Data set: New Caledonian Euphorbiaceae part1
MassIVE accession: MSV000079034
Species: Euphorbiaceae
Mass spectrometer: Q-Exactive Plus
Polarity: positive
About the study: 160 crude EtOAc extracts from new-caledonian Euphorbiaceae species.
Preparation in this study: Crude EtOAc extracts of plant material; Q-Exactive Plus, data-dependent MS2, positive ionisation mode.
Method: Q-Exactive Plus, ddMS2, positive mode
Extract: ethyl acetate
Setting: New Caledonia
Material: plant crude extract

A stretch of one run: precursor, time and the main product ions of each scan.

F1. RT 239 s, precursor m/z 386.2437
84.081		15
109.076		3
126.103		6
149.096		3
177.127		4
192.113		5
204.113		19
205.121		4
232.169		90
233.172		6
259.133		3
340.238		22
358.250		5
368.233		21
386.244		100

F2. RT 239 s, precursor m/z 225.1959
55.055		3
61.040		10
65.098		3
67.055		3
83.086		12
100.112		75
142.097		3
143.118		19
225.196		100

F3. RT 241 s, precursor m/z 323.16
67.055		4
241.097		7
256.108		33
257.111		7
277.133		17
278.137		4
279.113		7
295.144		3
305.128		80
306.132		27
307.132		3
323.158		100

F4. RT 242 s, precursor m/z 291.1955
55.055		17
57.034		25
67.055		19
79.055		26
81.070		38
91.055		20
93.070		28
95.086		18
97.101		17
105.070		24
107.086		31
109.065		40
117.070		23
119.086		46
131.085		32
135.080		100
145.101		36
147.080		31
149.096		17
161.096		17
217.158		18
273.185		18

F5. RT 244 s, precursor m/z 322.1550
67.055		1
241.097		2
256.108		10
277.133		4
279.113		2
305.128		26
306.130		2
322.155		100

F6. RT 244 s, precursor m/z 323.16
67.055		5
84.081		3
241.097		6
256.108		33
257.111		7
277.133		15
278.136		4
279.112		10
295.143		3
305.128		79
306.131		26
307.132		4
323.158		100

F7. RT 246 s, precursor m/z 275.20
55.055		20
67.055		22
69.070		21
79.055		19
81.070		30
83.086		17
91.054		40
93.070		25
95.086		29
105.070		65
107.086		27
109.101		17
119.086		63
121.101		16
131.086		28
133.101		66
145.101		31
147.117		54
149.096		17
159.117		21
161.133		21
275.199		100

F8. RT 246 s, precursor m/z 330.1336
300.086		100
301.090		7
315.110		12
330.133		11

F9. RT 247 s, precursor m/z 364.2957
60.056		12
69.070		13
72.056		8
81.070		11
84.056		5
84.081		33
95.086		8
98.097		45
109.101		12
126.102		47
140.118		34
180.149		7
194.165		21
196.181		11
208.181		100
210.160		8
222.197		6
264.242		13
306.254		7
332.269		9
346.285		6
364.296		6

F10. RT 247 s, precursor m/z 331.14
300.086		100
301.089		33
315.110		11
316.113		4
331.137		4

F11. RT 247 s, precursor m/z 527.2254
63.899		3
84.081		5
126.102		6
190.097		12
204.113		3
218.092		100
219.099		18
244.144		20
380.159		8

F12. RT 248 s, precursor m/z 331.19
84.081		4
126.102		3
285.852		3
300.086		100
301.089		92
302.091		4
315.109		10
316.113		13

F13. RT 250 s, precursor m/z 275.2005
55.055		21
67.055		26
69.070		21
79.055		20
81.070		39
83.086		17
91.054		47
93.070		34
95.086		31
105.070		91
107.086		35
109.101		16
119.086		79
121.101		18
131.085		24
133.101		100
145.101		30
147.117		69
149.096		17
159.117		24
161.132		22
275.200		84

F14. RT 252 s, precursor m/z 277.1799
55.055		3
67.055		5
69.070		4
79.055		5
81.070		14
93.070		7
95.086		7
105.070		3
107.086		6
109.065		7
109.101		4
111.044		11
119.086		4
121.101		5
133.101		5
135.117		5
137.060		100
138.063		3
147.117		5
161.096		4
175.112		4

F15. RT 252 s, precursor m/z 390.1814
71.086		4
149.023		26
265.121		10
266.126		4
280.107		4
281.116		12
282.119		5
304.144		65
305.147		28
315.112		9
316.116		5
319.167		9
320.174		4
324.134		5
330.135		26
331.140		15
332.139		10
333.143		5
347.163		100
348.166		55
349.171		5
390.181		69

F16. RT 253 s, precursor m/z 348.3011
60.056		100
69.070		24
72.056		10
79.055		3
81.070		48
93.070		21
95.086		12
107.086		10
109.101		4
135.117		16
137.133		3
194.165		34
196.181		13
212.176		7
330.290		12
348.301		16

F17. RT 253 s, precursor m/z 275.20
55.055		20
67.055		28
69.070		26
79.055		20
81.070		47
91.055		49
93.070		37
95.086		28
105.070		86
107.086		34
109.101		14
119.086		76
121.101		18
131.085		22
133.101		100
145.101		31
147.117		77
149.096		17
159.117		23
161.132		21
173.132		15
275.200		90

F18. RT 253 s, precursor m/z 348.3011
60.056		100
69.070		24
72.056		10
79.055		4
81.070		47
82.074		5
93.070		18
95.086		11
107.086		10
109.101		3
135.117		12
137.132		3
194.165		27
195.169		6
196.181		10
212.175		5
330.290		7
331.293		3
348.301		8

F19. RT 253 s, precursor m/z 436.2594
69.070		2
81.070		3
84.081		4
93.070		4
95.086		5
107.086		4
121.101		4
126.103		27
135.116		3
149.023		2
174.066		7
192.077		30
197.107		4
214.134		10
240.112		12
258.124		16
263.201		4
314.185		2
352.201		3
418.249		13
419.236		4
436.259		100

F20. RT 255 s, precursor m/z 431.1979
84.081		3
126.103		8
195.092		11
220.087		100
221.090		6
237.113		22
313.144		51
314.147		5
431.198		88

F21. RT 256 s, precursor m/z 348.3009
60.056		100
69.070		23
72.056		9
79.055		4
81.070		48
93.070		16
95.086		12
107.086		10
109.101		4
135.117		12
137.132		4
194.165		32
196.180		10
212.176		7
330.289		9
348.300		16

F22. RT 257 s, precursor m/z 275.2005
55.055		22
67.055		25
69.070		25
79.055		22
81.070		40
83.086		14
91.055		51
93.070		36
95.086		32
105.070		88
107.086		36
109.101		18
119.086		76
121.101		24
131.086		25
133.101		100
145.101		31
147.117		76
149.096		20
159.117		26
173.132		17
275.200		90

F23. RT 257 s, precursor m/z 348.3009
60.056		100
69.070		22
72.056		10
79.055		3
81.070		41
82.074		4
84.081		3
93.070		16
95.086		12
107.086		11
126.103		3
135.117		10
194.165		17
195.168		4
196.181		11
212.176		11
330.291		5
348.300		11

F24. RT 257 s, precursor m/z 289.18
55.055		7
57.034		19
67.055		8
79.055		8
81.070		8
83.086		5
91.054		5
93.070		5
97.101		5
105.070		5
107.086		7
109.101		5
119.086		11
121.065		6
135.080		11
147.080		9
159.080		27
161.095		5
192.113		5
233.153		8
271.169		14
289.179		100

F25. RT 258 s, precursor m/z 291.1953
55.055		29
57.034		28
67.055		31
69.034		24
79.055		37
81.070		59
93.070		32
95.086		29
97.101		22
105.070		26
107.086		34
109.065		52
117.070		26
119.086		57
121.065		24
131.086		30
135.080		100
145.101		32
147.080		39
149.096		24
161.096		22
291.191		20

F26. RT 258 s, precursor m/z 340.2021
67.055		1
69.070		1
81.070		1
84.081		1
126.103		1
213.102		4
230.129		25
231.133		2
253.097		1
256.144		12
257.148		1
258.124		2
259.131		1
270.124		1
274.154		3
305.164		2
322.191		5
323.173		4
340.202		100

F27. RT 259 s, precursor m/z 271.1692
55.055		4
57.034		4
67.055		5
79.055		4
81.070		5
117.070		6
119.085		5
135.080		6
145.101		4
159.080		100
160.084		5
169.101		3
173.096		9
185.096		12
197.096		5
211.111		5
215.143		5
253.158		5
271.169		66

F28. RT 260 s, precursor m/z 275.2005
55.055		18
67.055		23
69.070		21
79.055		22
81.070		35
83.086		16
91.055		41
93.070		30
95.086		23
105.070		78
107.086		28
117.070		13
119.086		75
121.101		16
131.085		22
133.101		100
145.101		29
147.117		70
159.117		24
161.132		24
173.132		14
275.201		86

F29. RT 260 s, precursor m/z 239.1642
60.056		14
67.055		10
69.071		7
81.070		7
93.070		11
95.086		9
107.086		6
109.065		5
109.102		4
111.044		24
123.080		7
125.060		5
128.119		5
135.117		9
145.102		7
163.112		9
170.129		4
179.143		100
180.147		7
181.122		21
193.159		8
207.089		4

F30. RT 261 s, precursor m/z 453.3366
81.070		54
95.086		92
105.070		34
107.086		79
109.101		82
119.086		80
121.101		59
126.103		56
133.101		49
135.117		40
145.101		56
147.117		53
149.132		37
159.117		49
161.132		48
173.132		46
175.148		51
187.148		78
189.164		43
201.164		100
213.164		41
407.330		41

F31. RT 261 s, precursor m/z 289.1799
55.055		7
57.034		21
67.055		10
79.055		8
81.070		7
91.055		7
93.070		7
97.102		6
107.049		8
107.086		6
117.070		5
119.086		14
121.065		6
135.081		12
147.080		9
159.080		28
161.096		6
215.143		5
233.153		7
242.247		6
271.169		14
289.180		100

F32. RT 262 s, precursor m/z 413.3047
93.070		5
95.086		4
105.070		3
107.086		20
119.086		5
121.101		4
126.103		4
131.085		4
133.101		4
147.117		7
149.132		100
150.136		3
159.117		4
161.132		19
175.148		4
189.163		11
201.163		6
367.299		4

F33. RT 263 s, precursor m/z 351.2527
60.056		51
67.055		37
69.070		35
79.055		50
81.070		85
91.055		33
93.070		86
95.086		66
105.070		60
107.086		62
119.086		77
121.101		63
131.085		31
133.101		82
135.117		50
145.101		30
147.117		91
149.132		42
161.132		73
171.117		30
218.128		42
259.205		100

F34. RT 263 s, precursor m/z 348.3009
60.056		100
64.092		6
69.070		19
72.056		9
81.070		36
84.081		3
85.065		34
93.070		20
95.086		10
107.086		12
126.103		3
135.117		10
137.132		3
194.165		18
196.181		18
212.176		6
218.093		3
330.290		7
348.301		15

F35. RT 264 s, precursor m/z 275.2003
55.055		20
67.055		27
69.070		24
79.055		19
81.070		36
91.055		38
93.070		32
95.086		43
105.070		78
107.086		38
119.086		83
121.101		31
131.086		31
133.101		100
135.081		19
145.101		43
147.117		75
159.117		33
161.133		22
173.132		44
257.190		20
275.200		83

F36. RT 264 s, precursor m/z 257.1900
93.070		12
95.086		12
107.086		14
109.101		13
119.086		19
121.101		100
131.086		11
135.080		18
143.085		13
145.101		21
157.101		23
159.117		19
171.117		13
173.132		29
183.117		13
197.133		12
199.148		46
201.127		11
213.164		15
215.179		13
239.179		16
257.190		54

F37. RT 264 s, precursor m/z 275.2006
67.055		37
69.070		32
79.055		34
81.070		53
91.055		43
93.070		63
95.086		69
105.070		79
107.086		64
109.101		30
119.086		82
121.101		58
131.085		44
133.101		100
135.081		33
135.117		30
145.101		53
147.117		75
157.101		35
159.117		58
173.132		78
275.200		72

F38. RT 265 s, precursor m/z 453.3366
81.070		63
95.086		100
107.086		67
109.101		86
119.086		92
121.101		63
126.103		45
133.101		62
135.117		37
145.101		49
147.117		52
149.132		43
159.117		47
161.132		60
173.132		47
175.148		71
187.148		88
189.163		57
199.148		39
201.164		100
213.163		39
407.331		46

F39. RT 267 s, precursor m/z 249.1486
67.055		4
79.055		9
81.070		11
93.070		4
95.086		4
107.086		16
109.065		7
111.044		8
119.085		4
125.060		4
135.080		5
137.060		100
138.063		4
151.075		4
185.132		4

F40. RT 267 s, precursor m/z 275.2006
55.055		23
67.055		25
69.070		23
79.055		23
81.070		46
91.055		44
93.070		31
95.086		38
105.070		82
107.086		35
109.101		14
119.086		74
121.101		26
131.085		25
133.101		94
145.101		40
147.117		87
149.096		14
159.117		34
161.132		22
173.133		26
275.201		100

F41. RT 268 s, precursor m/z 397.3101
69.070		9
81.070		20
84.081		9
93.070		15
95.086		33
98.097		11
105.070		9
107.086		22
109.101		21
119.086		16
121.101		29
123.117		17
126.103		16
133.101		20
135.117		24
147.117		57
149.132		14
161.132		100
163.148		16
189.163		16
191.180		23
203.180		19

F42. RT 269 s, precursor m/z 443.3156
57.071		12
67.055		10
69.070		14
81.070		69
83.086		15
95.086		100
107.086		6
109.101		42
121.101		10
123.117		45
126.102		8
135.117		9
137.132		100
147.117		7
149.132		7
157.101		6
161.132		7
173.133		6
217.122		16
220.090		14
263.127		8
407.240		13

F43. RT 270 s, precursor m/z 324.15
134.060		3
135.064		2
290.112		3
291.120		2
292.096		7
293.100		71
294.103		16
305.136		7
306.140		2
308.124		19
309.126		5
324.150		100

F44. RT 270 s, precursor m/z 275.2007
55.055		19
67.055		24
69.071		21
79.055		16
81.070		36
83.086		14
91.055		45
93.070		29
95.086		25
105.070		84
107.086		26
109.101		15
119.086		73
121.101		14
131.086		25
133.101		96
145.101		28
147.117		77
159.117		27
161.133		18
257.190		14
275.200		100

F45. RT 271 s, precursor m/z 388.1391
60.056		15
67.055		5
69.071		5
81.070		16
93.070		5
95.086		8
126.103		9
212.071		32
227.094		20
255.089		80
256.096		15
268.060		39
271.083		6
282.076		100
282.112		40
283.079		6
284.092		81
285.096		7
286.071		31
287.076		5
310.108		11
356.114		10

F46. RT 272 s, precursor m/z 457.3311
57.071		9
67.055		9
69.070		11
81.070		67
83.086		8
93.070		5
95.086		97
97.101		5
107.086		6
109.101		37
121.101		6
123.117		42
126.103		5
135.117		7
137.132		100
149.132		6
171.117		7
179.179		6
201.128		5
213.127		10
215.143		11
225.164		6

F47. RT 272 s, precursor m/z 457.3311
57.071		10
67.055		9
69.070		11
81.070		72
82.074		5
83.086		8
95.086		100
96.089		10
107.086		7
109.101		35
121.101		8
123.117		43
124.120		5
135.117		6
137.132		93
138.136		15
149.132		6
171.117		8
201.127		5
213.127		10
215.143		10
225.164		6

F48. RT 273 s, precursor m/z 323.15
134.060		4
289.110		2
290.117		2
292.096		59
293.100		16
304.133		5
305.136		3
307.120		15
308.123		5
323.147		100

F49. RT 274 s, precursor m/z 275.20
55.055		20
67.055		28
69.070		25
79.054		23
81.070		37
83.086		20
91.054		39
93.070		29
95.086		24
105.070		89
107.086		28
109.101		19
119.085		86
121.101		16
131.086		26
133.101		100
145.101		32
147.117		79
159.116		29
161.132		24
257.189		12
275.200		83

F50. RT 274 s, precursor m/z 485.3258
81.070		15
95.086		24
105.070		28
107.086		28
109.101		13
119.086		35
121.101		22
126.103		13
131.085		31
133.101		29
145.101		40
147.117		84
159.117		25
161.132		18
173.132		53
175.148		100
177.163		12
187.148		44
199.148		36
201.163		96
219.138		16
221.153		52

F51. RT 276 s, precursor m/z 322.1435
60.056		1
71.050		1
81.070		1
93.070		2
95.086		1
107.085		2
134.060		1
135.117		3
153.127		3
170.128		2
212.175		1
289.109		1
292.096		18
293.100		1
304.133		2
305.128		1
307.120		5
322.143		100

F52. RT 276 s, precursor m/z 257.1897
93.070		12
95.086		10
107.086		18
109.101		12
119.085		16
121.101		100
131.086		14
133.101		9
135.080		16
143.085		12
145.101		21
157.101		18
159.117		12
171.117		11
173.132		18
183.117		12
197.132		11
199.148		40
213.163		11
215.180		10
239.179		14
257.190		46

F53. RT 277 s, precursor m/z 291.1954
55.018		13
55.055		10
57.034		17
67.055		13
79.055		16
81.070		17
93.070		17
95.086		10
105.070		9
107.086		21
109.065		51
109.101		8
117.070		9
119.085		9
131.085		12
133.101		8
135.080		100
145.101		12
149.096		10
161.096		10
217.159		9
291.194		8

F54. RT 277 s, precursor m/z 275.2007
55.055		18
63.884		24
67.055		25
69.070		23
79.055		17
81.070		36
91.055		50
93.070		30
95.086		28
105.070		90
107.086		27
109.101		15
119.086		84
121.101		17
131.085		24
133.101		100
145.101		30
147.117		76
159.117		25
161.133		18
173.132		14
275.200		87

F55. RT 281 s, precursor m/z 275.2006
55.055		17
63.925		18
67.055		20
69.070		22
79.055		15
81.070		36
91.055		46
93.070		27
95.086		30
105.070		73
107.086		27
109.101		16
119.086		81
121.101		21
131.085		24
133.101		100
145.101		30
147.117		71
159.116		29
161.132		20
173.132		23
275.200		81

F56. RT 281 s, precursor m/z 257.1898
81.070		42
93.070		30
95.086		57
107.086		43
109.101		35
119.086		42
121.101		100
131.085		45
133.101		29
143.085		33
145.101		94
147.117		29
157.101		46
159.117		55
171.117		27
173.132		70
183.117		26
187.148		37
199.148		49
201.163		40
239.178		30
257.190		94

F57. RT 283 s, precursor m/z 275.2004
55.055		24
67.055		29
69.070		26
79.055		22
81.070		39
83.086		16
91.054		58
93.070		38
95.086		34
105.070		89
107.086		33
119.086		82
121.101		25
131.085		25
133.101		100
134.104		20
145.101		26
147.117		75
148.120		17
159.117		24
161.132		20
275.200		63

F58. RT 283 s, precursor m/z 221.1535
69.070		7
81.070		5
85.029		7
93.070		6
95.086		7
105.070		6
107.086		8
109.101		5
119.086		14
121.101		8
123.117		5
133.101		20
145.101		6
151.075		17
161.132		64
163.111		5
165.091		6
175.148		9
179.143		7
185.132		5
203.143		6
221.153		100

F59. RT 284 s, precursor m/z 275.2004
55.055		17
67.055		22
69.070		21
79.055		17
81.070		32
83.086		14
91.055		46
93.070		27
95.086		24
105.070		75
107.086		23
109.101		12
117.070		12
119.086		69
121.101		16
131.085		20
133.101		100
145.101		23
147.117		59
159.117		18
161.132		18
275.200		68

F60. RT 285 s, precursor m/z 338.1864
81.070		4
190.061		6
208.145		5
239.081		6
256.108		94
257.110		4
272.139		3
274.118		5
320.174		4
338.186		100

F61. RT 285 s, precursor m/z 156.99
74.938		30
78.997		4
92.948		10
97.008		9
106.992		19
110.071		3
115.964		100
125.003		27
126.955		3
133.975		19

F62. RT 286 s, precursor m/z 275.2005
55.055		20
67.055		31
69.070		30
79.055		27
81.070		47
83.086		15
91.055		57
93.070		34
95.086		31
105.070		85
107.086		26
109.101		15
119.086		88
121.101		21
131.085		23
133.101		100
134.104		16
145.101		26
147.117		66
159.117		22
161.133		18
275.200		58

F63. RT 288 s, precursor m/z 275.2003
55.055		19
67.055		26
69.070		18
79.055		19
81.070		33
83.086		12
91.055		48
93.070		26
95.086		25
105.070		74
107.086		25
109.101		13
119.086		79
121.101		16
131.085		20
133.101		100
145.101		23
147.117		57
159.117		17
161.132		17
257.190		11
275.200		69
